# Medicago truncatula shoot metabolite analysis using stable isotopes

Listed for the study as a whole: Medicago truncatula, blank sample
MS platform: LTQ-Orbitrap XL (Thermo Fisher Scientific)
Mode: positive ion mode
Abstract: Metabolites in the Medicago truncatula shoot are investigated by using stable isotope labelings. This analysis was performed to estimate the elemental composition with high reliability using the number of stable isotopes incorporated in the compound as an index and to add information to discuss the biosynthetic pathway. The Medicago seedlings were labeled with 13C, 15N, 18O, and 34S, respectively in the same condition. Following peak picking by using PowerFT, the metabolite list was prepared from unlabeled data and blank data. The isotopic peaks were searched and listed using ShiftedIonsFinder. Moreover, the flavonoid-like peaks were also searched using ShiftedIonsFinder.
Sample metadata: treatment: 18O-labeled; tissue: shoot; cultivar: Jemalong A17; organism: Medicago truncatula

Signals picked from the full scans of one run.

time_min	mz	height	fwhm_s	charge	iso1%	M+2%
16.82	359.147	3.1e5	10	1	17	-
16.82	445.890	3.0e5	8	3	67	-
16.82	361.152	2.4e5	10	1	16	-
16.82	289.082	1.4e5	8	-	-	-
16.82	424.182	1.2e5	8	-	-	-
16.82	419.119	1.1e5	8	-	-	-
16.82	341.137	1.1e5	10	1	14	-
16.82	339.132	1.1e5	12	-	-	-
16.85	388.124	5.9e5	10	1	18	17
16.85	228.050	5.0e5	10	1	9	-
16.85	357.143	3.1e5	10	1	19	-
16.85	355.139	9.2e4	10	-	-	-
16.89	223.108	1.6e5	8	-	-	-
16.89	394.135	1.3e5	9	1	19	-
16.89	295.165	1.1e5	9	-	-	-
16.95	309.173	5.5e5	11	1	13	3
16.95	310.186	2.4e5	9	1	13	-
16.95	218.139	1.9e5	9	-	-	-
16.95	113.096	1.7e5	9	-	-	-
16.95	307.169	1.0e5	9	-	-	-
16.98	354.176	4.7e5	9	1	13	13
16.98	338.218	4.2e5	9	1	15	-
16.98	127.039	4.1e5	11	1	6	-
16.98	183.042	3.8e5	11	1	15	-
16.98	315.142	3.7e5	9	1	14	-
16.98	273.097	3.4e5	11	1	14	9
16.98	482.148	3.2e5	7	2	38	-
16.98	655.177	3.1e5	9	1	24	24
16.98	347.065	2.4e5	11	1	11	11
16.98	393.071	2.2e5	11	1	15	15
16.98	329.094	2.1e5	7	2	22	-
16.98	617.230	2.0e5	7	1	26	-
16.98	347.074	1.9e5	11	-	-	-
16.98	195.552	1.5e5	11	2	16	-
16.98	483.150	1.5e5	7	-	-	-
16.98	661.194	1.4e5	7	1	23	-
16.98	623.253	1.3e5	7	-	-	-
16.98	539.162	1.2e5	7	-	-	-
16.98	249.061	1.2e5	11	-	-	-
16.98	353.082	1.1e5	13	1	13	-
16.98	335.072	1.1e5	11	1	28	-
16.98	557.172	1.1e5	7	-	-	-
16.98	397.171	1.0e5	9	-	-	-
16.98	327.142	1.0e5	9	-	-	-
16.98	419.153	9.8e4	7	-	-	-
16.98	414.198	9.5e4	7	-	-	-
17.03	268.082	1.8e5	9	-	-	-
17.03	493.156	1.7e5	7	-	-	-
17.03	295.175	1.5e5	9	-	-	-
17.03	317.157	1.2e5	9	-	-	-
17.06	247.093	4.0e5	9	1	9	6
17.06	267.134	1.5e5	9	-	-	-
17.06	115.112	1.1e5	9	-	-	-
17.06	227.142	9.4e4	10	-	-	-
17.10	237.124	1.5e5	10	-	-	-
17.13	361.111	2.8e5	8	1	15	13
17.13	515.201	2.6e5	11	1	26	-
17.13	303.108	1.1e5	8	-	-	-
17.13	513.197	9.8e4	11	1	27	-
17.17	517.205	3.1e5	11	1	25	-
17.17	318.155	1.2e5	11	1	16	-
17.24	195.088	4.3e5	969	-	-	-
17.24	188.070	3.4e5	8	-	-	-
17.24	158.003	2.6e5	293	-	-	-
17.24	186.956	2.5e5	11	-	-	-
17.24	132.004	1.7e5	293	-	-	-
17.24	158.961	1.6e5	11	-	-	-
17.24	184.003	1.5e5	21	-	-	-
17.24	173.030	1.4e5	225	-	-	-
17.27	428.174	2.3e5	7	-	-	-
17.27	490.177	1.6e5	7	1	27	-
17.27	488.172	1.0e5	7	-	-	-
17.27	304.128	1.0e5	8	-	-	-
17.30	391.158	2.4e5	8	-	-	-
17.30	204.065	1.8e5	6	-	-	-
17.30	295.103	1.3e5	6	-	-	-
17.30	369.117	1.1e5	10	1	20	-
17.32	209.140	3.2e5	8	-	-	-
17.32	295.166	2.0e5	6	-	-	-
17.32	205.091	1.8e5	11	-	-	-
17.32	281.114	1.5e5	8	-	-	-
17.32	295.129	1.5e5	8	-	-	-
17.32	543.219	1.2e5	6	-	-	-
17.35	205.092	5.3e5	9	-	-	-
17.35	549.221	2.0e5	8	-	-	-
17.35	205.081	1.8e5	11	-	-	-
17.35	205.078	1.8e5	8	-	-	-
17.35	205.117	1.8e5	6	-	-	-
17.35	205.112	1.7e5	11	-	-	-
17.35	205.085	1.4e5	11	-	-	-
17.35	439.172	1.2e5	6	-	-	-
17.35	237.087	1.2e5	8	-	-	-
17.35	205.107	1.2e5	13	3	55	-
17.35	205.075	1.1e5	9	-	-	-
17.35	205.076	1.1e5	9	-	-	-
17.35	188.067	1.1e5	9	-	-	-
17.35	205.129	9.5e4	5	-	-	-
17.35	217.155	9.4e4	8	-	-	-
17.35	227.079	9.2e4	11	-	-	-
17.37	206.095	6.0e5	8	1	8	-
